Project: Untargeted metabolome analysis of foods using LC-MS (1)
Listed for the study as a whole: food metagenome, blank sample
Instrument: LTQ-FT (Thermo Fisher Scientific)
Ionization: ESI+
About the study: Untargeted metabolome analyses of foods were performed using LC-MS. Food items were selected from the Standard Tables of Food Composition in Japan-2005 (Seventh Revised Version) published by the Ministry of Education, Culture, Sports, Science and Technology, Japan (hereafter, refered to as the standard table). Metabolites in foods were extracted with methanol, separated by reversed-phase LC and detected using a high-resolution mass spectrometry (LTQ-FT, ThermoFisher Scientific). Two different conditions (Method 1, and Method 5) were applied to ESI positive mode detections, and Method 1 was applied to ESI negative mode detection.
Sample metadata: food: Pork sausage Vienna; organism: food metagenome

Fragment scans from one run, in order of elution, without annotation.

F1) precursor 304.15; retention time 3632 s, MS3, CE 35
mz,intensity
172.048,55
203.063,71
204.431,64
216.136,344
216.937,49
230.181,876
232.005,290
245.143,465
258.028,893
259.121,100
260.336,46
276.246,999
277.077,34
286.022,261

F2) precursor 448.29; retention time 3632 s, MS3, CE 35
mz,intensity
286.188,260
317.211,130
375.342,185
376.255,559
388.338,384
389.339,360
403.246,161
404.403,778
406.326,502
420.298,260
430.334,999
431.338,867
432.275,263
433.327,299

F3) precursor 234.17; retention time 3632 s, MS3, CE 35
mz,intensity
109.771,246
124.062,157
124.932,118
140.078,358
147.268,103
159.137,867
161.115,380
173.965,130
175.024,144
192.058,115
201.137,999
202.149,209
216.246,341
217.261,326

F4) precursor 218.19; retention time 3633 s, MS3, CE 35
mz,intensity
107.115,43
109.059,31
124.135,47
136.108,140
137.040,393
138.037,999
145.184,151
173.185,36
190.230,77
201.196,916

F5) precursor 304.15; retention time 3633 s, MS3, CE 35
mz,intensity
216.208,204
217.202,73
220.147,123
230.094,537
231.105,173
232.146,290
244.300,68
245.131,406
258.097,999
259.170,182
260.083,73
276.163,859
277.259,247
286.245,290

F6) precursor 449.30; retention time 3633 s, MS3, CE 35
mz,intensity
286.561,914
287.292,454
318.120,500
376.331,328
389.447,781
390.388,809
393.297,447
403.174,408
405.370,923
407.418,999
413.531,561
421.382,582
431.358,467
432.347,574

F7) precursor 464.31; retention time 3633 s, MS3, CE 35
mz,intensity
284.175,439
299.126,440
304.092,918
387.279,335
391.299,633
392.216,582
402.985,368
404.257,909
420.354,340
437.462,317
446.364,999
447.237,771
449.245,232
450.224,441

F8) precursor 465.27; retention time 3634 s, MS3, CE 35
mz,intensity
284.312,144
299.270,288
319.352,394
372.383,144
389.294,116
392.246,999
404.433,118
405.109,91
406.404,213
420.177,287
421.271,330
437.225,124
446.907,161
450.301,620

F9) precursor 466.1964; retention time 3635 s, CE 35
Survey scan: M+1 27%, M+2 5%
mz,intensity
285.182,676
286.178,454
304.181,999
305.258,741
394.324,231
395.348,182
405.297,174
406.288,212
407.324,321
423.371,191
448.328,452
449.283,868
450.227,394
452.356,201

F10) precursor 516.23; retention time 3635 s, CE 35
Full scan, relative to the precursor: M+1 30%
mz,intensity
170.042,135
310.163,397
361.345,333
392.201,133
403.179,443
430.400,523
446.983,794
452.247,233
456.066,127
478.846,244
481.199,308
498.139,999
499.089,133
507.528,330

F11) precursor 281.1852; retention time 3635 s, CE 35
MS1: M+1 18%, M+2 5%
mz,intensity
159.081,31
201.234,116
234.161,999
235.148,97
263.192,66

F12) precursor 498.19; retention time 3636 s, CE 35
mz,intensity
300.301,33
303.979,31
464.288,999
465.320,838
467.398,33
480.228,147

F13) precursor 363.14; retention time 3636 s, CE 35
mz,intensity
167.026,53
176.947,42
181.091,999
209.165,129
345.305,64

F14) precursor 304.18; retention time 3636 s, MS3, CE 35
mz,intensity
216.162,278
217.115,212
220.210,340
230.089,417
231.091,378
232.691,133
245.175,519
246.064,290
258.190,962
259.078,525
260.216,170
276.197,999
277.213,559
286.238,161

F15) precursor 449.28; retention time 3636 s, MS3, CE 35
mz,intensity
268.063,206
287.250,127
376.200,446
377.349,323
387.200,168
388.257,126
389.376,419
390.359,320
404.319,152
405.354,312
407.237,412
421.297,210
431.249,999
432.198,548

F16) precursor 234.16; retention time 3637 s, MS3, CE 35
mz,intensity
110.036,138
124.097,121
140.057,322
145.024,118
147.069,145
149.102,86
159.082,914
161.133,446
174.108,117
175.152,171
201.116,999
202.213,300
216.089,174
217.179,378

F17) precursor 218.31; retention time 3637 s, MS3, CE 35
mz,intensity
94.993,55
96.015,33
107.014,118
120.915,47
136.000,153
137.159,552
138.087,833
145.086,254
146.929,33
159.068,225
172.967,84
176.185,117
190.091,222
201.137,999

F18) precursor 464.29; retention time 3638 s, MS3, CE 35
mz,intensity
283.226,258
304.185,810
386.271,278
387.303,172
392.400,458
404.316,999
420.424,428
421.627,222
432.441,220
436.254,270
446.291,819
447.172,658
449.190,204
450.414,578

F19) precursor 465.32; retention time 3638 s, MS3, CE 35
mz,intensity
284.047,382
299.341,123
319.346,362
389.346,179
392.261,820
403.410,153
404.476,169
406.360,243
419.166,151
420.258,420
437.331,236
446.248,135
447.411,291
450.388,999

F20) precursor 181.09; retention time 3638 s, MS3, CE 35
mz,intensity
91.018,48
92.948,310
110.115,48
118.873,54
120.945,999
125.051,80
138.061,57
149.061,488
165.980,351

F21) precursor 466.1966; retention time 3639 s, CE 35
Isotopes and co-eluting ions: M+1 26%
mz,intensity
285.175,509
286.182,297
304.195,999
305.291,471
405.267,187
406.334,358
407.269,202
422.434,122
423.362,132
448.272,491
449.261,671
450.348,191
451.277,135
452.210,143

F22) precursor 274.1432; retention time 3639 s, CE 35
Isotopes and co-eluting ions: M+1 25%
mz,intensity
85.977,40
151.949,75
188.972,999

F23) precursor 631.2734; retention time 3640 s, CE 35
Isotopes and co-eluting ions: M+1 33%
mz,intensity
299.233,123
464.417,59
568.999,69
569.612,92
581.437,277
598.845,92
599.453,999
612.824,39
613.567,32

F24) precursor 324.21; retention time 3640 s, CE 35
mz,intensity
268.126,999

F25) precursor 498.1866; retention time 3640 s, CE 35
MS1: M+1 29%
mz,intensity
464.256,999
465.352,738
480.236,339
481.227,76

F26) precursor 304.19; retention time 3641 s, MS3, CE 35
mz,intensity
215.464,90
216.207,171
217.210,115
230.195,521
231.083,168
232.164,255
245.183,764
246.231,149
258.140,999
259.059,444
276.361,662
277.170,385
286.023,215
287.225,126

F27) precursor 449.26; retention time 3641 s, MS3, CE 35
mz,intensity
275.423,82
287.213,92
376.328,399
377.307,203
389.300,338
390.324,192
403.292,72
405.275,267
406.398,72
407.477,129
421.300,388
431.287,999
432.372,475
434.297,69

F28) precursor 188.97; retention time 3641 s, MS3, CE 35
mz,intensity
115.002,74
132.958,188
143.070,69
147.011,639
161.027,783
171.029,999

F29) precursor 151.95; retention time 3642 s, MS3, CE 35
mz,intensity
70.855,116
82.480,796
95.718,999
103.536,513
107.007,264
134.006,969

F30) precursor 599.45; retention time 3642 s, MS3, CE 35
mz,intensity
255.312,36
285.057,64
297.085,36
299.184,475
311.091,57
313.122,61
462.527,79
496.321,36
516.370,70
555.450,59
568.554,57
569.413,506
581.431,999
582.327,42
